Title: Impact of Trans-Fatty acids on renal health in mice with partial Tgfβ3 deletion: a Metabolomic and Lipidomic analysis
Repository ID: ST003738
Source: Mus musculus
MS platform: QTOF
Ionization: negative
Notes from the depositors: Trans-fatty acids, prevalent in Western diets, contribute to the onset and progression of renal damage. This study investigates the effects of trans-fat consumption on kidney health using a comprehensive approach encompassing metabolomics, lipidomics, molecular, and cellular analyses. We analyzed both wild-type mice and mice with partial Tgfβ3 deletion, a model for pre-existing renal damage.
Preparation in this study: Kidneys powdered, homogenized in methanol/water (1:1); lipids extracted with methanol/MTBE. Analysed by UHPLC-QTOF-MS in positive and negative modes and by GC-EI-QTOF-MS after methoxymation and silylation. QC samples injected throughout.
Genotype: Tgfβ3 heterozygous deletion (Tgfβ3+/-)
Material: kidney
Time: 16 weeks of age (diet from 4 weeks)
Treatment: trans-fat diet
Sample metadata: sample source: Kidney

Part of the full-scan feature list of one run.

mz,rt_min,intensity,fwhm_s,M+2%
278.912,31.49,1.2e3,248,-
337.205,31.49,1.2e3,172,-
256.934,31.49,1.1e3,37,-
344.979,31.49,9.8e2,78,-
592.964,31.49,8.6e2,13,-
160.842,31.50,2.4e3,438,-
353.200,31.50,1.4e3,13,-
150.961,31.50,1.2e3,209,-
411.879,31.50,9.3e2,35,-
137.900,31.52,1.5e3,90,-
1038.927,31.52,1.1e3,348,-
129.938,31.54,1.4e3,118,-
166.994,31.57,3.1e3,319,-
195.948,31.57,1.1e3,65,-
134.962,31.57,9.6e2,45,-
308.860,31.57,9.5e2,44,-
88.934,31.57,8.9e2,16,-
134.988,31.59,9.0e2,7,-
662.954,31.59,8.8e2,28,-
472.968,31.60,8.9e2,53,-
160.976,31.62,2.1e3,6,-
804.069,31.62,1.1e3,270,-
152.899,31.64,1.3e3,93,-
294.887,31.64,1.1e3,61,-
336.871,31.64,1.1e3,18,-
291.883,31.64,9.3e2,12,-
340.204,31.64,8.7e2,21,-
148.954,31.65,1.5e3,186,-
178.954,31.67,1.5e3,65,-
131.968,31.67,1.1e3,12,-
301.932,31.67,1.1e3,66,-
303.883,31.67,1.0e3,14,-
931.943,31.67,9.1e2,135,-
266.151,31.67,9.1e2,33,-
269.131,31.69,1.0e3,33,-
290.935,31.69,9.9e2,47,-
482.814,31.69,9.4e2,28,-
181.992,31.70,1.2e3,60,-
123.005,31.72,2.0e3,232,-
201.891,31.72,9.0e2,14,-
